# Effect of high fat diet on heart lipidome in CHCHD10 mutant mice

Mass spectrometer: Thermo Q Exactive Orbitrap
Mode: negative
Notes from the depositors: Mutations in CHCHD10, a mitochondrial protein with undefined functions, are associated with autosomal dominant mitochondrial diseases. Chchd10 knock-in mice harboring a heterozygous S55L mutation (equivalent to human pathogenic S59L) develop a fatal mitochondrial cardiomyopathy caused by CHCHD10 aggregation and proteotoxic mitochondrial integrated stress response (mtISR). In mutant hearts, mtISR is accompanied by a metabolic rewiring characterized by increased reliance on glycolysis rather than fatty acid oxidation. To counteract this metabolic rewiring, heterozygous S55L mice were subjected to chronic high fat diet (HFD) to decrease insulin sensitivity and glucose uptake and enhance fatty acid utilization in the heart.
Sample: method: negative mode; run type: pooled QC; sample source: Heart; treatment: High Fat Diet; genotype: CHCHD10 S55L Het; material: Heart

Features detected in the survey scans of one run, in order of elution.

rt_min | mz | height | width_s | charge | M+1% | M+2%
14.64 | 924.5764 | 2.8e5 | 11 | - | - | -
14.64 | 911.5566 | 1.2e5 | 21 | - | - | -
14.64 | 289.0564 | 8.2e4 | 2 | - | - | -
14.65 | 446.3764 | 2.2e5 | 11 | - | - | -
14.70 | 447.3798 | 9.6e4 | 7 | - | - | -
14.71 | 919.5006 | 1.2e5 | 8 | - | - | -
14.71 | 917.4840 | 8.5e4 | 9 | - | - | -
14.72 | 748.5139 | 2.5e5 | 12 | - | - | -
14.72 | 804.4802 | 1.7e5 | 11 | 1 | 51 | -
14.72 | 963.4768 | 9.4e4 | 8 | - | - | -
14.73 | 901.5067 | 7.2e5 | 10 | 1 | 44 | 14
14.73 | 918.4959 | 2.7e5 | 8 | - | - | -
14.73 | 558.4609 | 1.0e5 | 8 | - | - | -
14.74 | 969.4920 | 1.6e5 | 8 | 1 | 62 | 27
14.74 | 891.4787 | 1.3e5 | 8 | 1 | 40 | -
14.76 | 836.5458 | 6.4e5 | 11 | 1 | 51 | -
14.76 | 904.5324 | 1.1e5 | 9 | - | - | -
14.76 | 693.4714 | 1.1e5 | 12 | - | - | -
14.76 | 907.5345 | 9.5e4 | 9 | - | - | -
14.76 | 968.5633 | 8.9e4 | 8 | - | - | -
14.76 | 784.5046 | 1.9e5 | 12 | - | - | -
14.78 | 749.5170 | 1.3e5 | 9 | - | - | -
14.79 | 297.1527 | 1.3e5 | 20 | - | - | -
14.79 | 838.5527 | 1.0e5 | 10 | - | - | -
14.79 | 926.5116 | 8.7e4 | 8 | - | - | -
14.80 | 900.5761 | 9.7e5 | 12 | 1 | 52 | 19
14.80 | 988.5417 | 1.5e5 | 5 | - | - | -
14.80 | 817.5351 | 1.4e5 | 8 | - | - | -
14.82 | 910.5542 | 3.6e5 | 22 | - | - | -
14.82 | 737.4957 | 1.1e5 | 6 | - | - | -
14.83 | 980.5181 | 4.3e5 | 13 | - | - | -
14.83 | 908.5183 | 3.1e5 | 14 | - | - | -
14.83 | 1049.5088 | 1.2e5 | 12 | - | - | -
14.84 | 936.5394 | 2.4e5 | 16 | 1 | 44 | -
14.85 | 987.5398 | 4.5e5 | 12 | - | - | -
14.85 | 1054.5227 | 1.9e5 | 7 | - | - | -
14.85 | 970.5184 | 1.5e5 | 6 | - | - | -
14.85 | 966.5393 | 9.5e4 | 7 | - | - | -
14.85 | 1003.5211 | 2.1e5 | 10 | 1 | 51 | -
14.86 | 843.5326 | 2.7e5 | 12 | - | - | -
14.86 | 212.6428 | 2.3e5 | 12 | - | - | -
14.86 | 830.4955 | 1.6e5 | 13 | 1 | 70 | -
14.86 | 1066.4800 | 1.0e5 | 4 | - | - | -
14.87 | 790.5389 | 6.1e5 | 11 | 1 | 37 | 25
14.87 | 935.5349 | 5.4e5 | 14 | - | - | -
14.87 | 1002.5091 | 1.7e5 | 14 | - | - | -
14.87 | 850.6285 | 1.7e5 | 13 | - | - | -
14.87 | 999.4920 | 1.1e5 | 5 | - | - | -
14.87 | 964.5384 | 2.2e5 | 15 | 1 | 80 | -
14.87 | 991.6386 | 1.2e5 | 3 | - | - | -
14.87 | 212.7682 | 1.2e5 | 9 | - | - | -
14.88 | 212.8940 | 1.1e5 | 3 | - | - | -
14.88 | 894.5832 | 9.1e4 | 8 | - | - | -
14.88 | 986.5347 | 6.6e5 | 14 | - | - | -
14.88 | 844.5350 | 1.0e5 | 6 | - | - | -
14.88 | 309.1711 | 9.4e4 | 6 | - | - | -
14.88 | 289.0566 | 8.7e4 | 7 | - | - | -
14.89 | 981.5219 | 2.5e5 | 12 | - | - | -
14.89 | 868.5561 | 8.7e5 | 13 | 1 | 34 | -
14.90 | 902.5305 | 4.8e5 | 12 | 1 | 56 | -
14.90 | 934.5216 | 3.8e5 | 14 | - | - | -
14.90 | 1048.5041 | 2.1e5 | 13 | - | - | -
14.90 | 886.5441 | 1.7e5 | 11 | - | - | -
14.90 | 1055.5310 | 1.3e5 | 10 | - | - | -
14.90 | 910.5162 | 1.1e5 | 3 | - | - | -
14.90 | 747.4982 | 1.0e5 | 4 | - | - | -
14.91 | 841.5349 | 8.0e5 | 15 | 1 | 68 | -
14.91 | 929.5271 | 1.2e5 | 7 | - | - | -
14.91 | 719.4869 | 3.4e5 | 18 | - | - | -
14.91 | 998.4909 | 1.8e5 | 9 | - | - | -
14.91 | 1037.4893 | 1.1e5 | 14 | - | - | -
14.92 | 695.4657 | 2.1e5 | 12 | 1 | 68 | -
14.93 | 927.5216 | 7.0e5 | 12 | 1 | 50 | -
14.93 | 862.5422 | 4.5e5 | 11 | - | - | -
14.93 | 995.5058 | 1.4e5 | 10 | 1 | 86 | -
14.93 | 1000.4887 | 1.1e5 | 4 | - | - | -
14.94 | 720.4904 | 1.4e5 | 17 | - | - | -
14.94 | 782.5324 | 9.6e4 | 13 | - | - | -
14.94 | 823.5460 | 9.4e4 | 5 | - | - | -
14.95 | 895.5330 | 2.0e5 | 5 | - | - | -
14.96 | 944.5104 | 1.2e5 | 11 | - | - | -
14.98 | 944.5621 | 3.4e5 | 13 | - | - | -
14.98 | 896.5361 | 1.3e5 | 4 | - | - | -
14.99 | 952.5252 | 2.1e5 | 7 | - | - | -
14.99 | 710.4766 | 1.7e5 | 11 | - | - | -
14.99 | 879.5854 | 1.4e5 | 7 | - | - | -
14.99 | 997.5043 | 1.1e5 | 6 | - | - | -
14.99 | 204.4009 | 9.7e4 | 6 | - | - | -
15.00 | 1592.0668 | 4.3e5 | 10 | 1 | 113 | 60
15.00 | 866.5469 | 1.5e5 | 8 | - | - | -
15.02 | 878.5822 | 6.7e5 | 11 | - | - | -
15.04 | 945.5665 | 2.1e5 | 7 | - | - | -
15.04 | 873.4906 | 1.3e5 | 4 | - | - | -
15.04 | 1065.9936 | 1.1e5 | 13 | - | - | -
15.04 | 740.5184 | 1.0e5 | 5 | - | - | -
15.04 | 1566.0525 | 8.4e4 | 17 | - | - | -
15.05 | 808.5493 | 1.9e5 | 10 | 1 | 70 | -
15.05 | 1542.0502 | 1.3e5 | 8 | - | - | -
15.06 | 1266.9828 | 2.0e5 | 64 | - | - | -
15.06 | 886.4326 | 1.7e5 | 12 | - | - | -
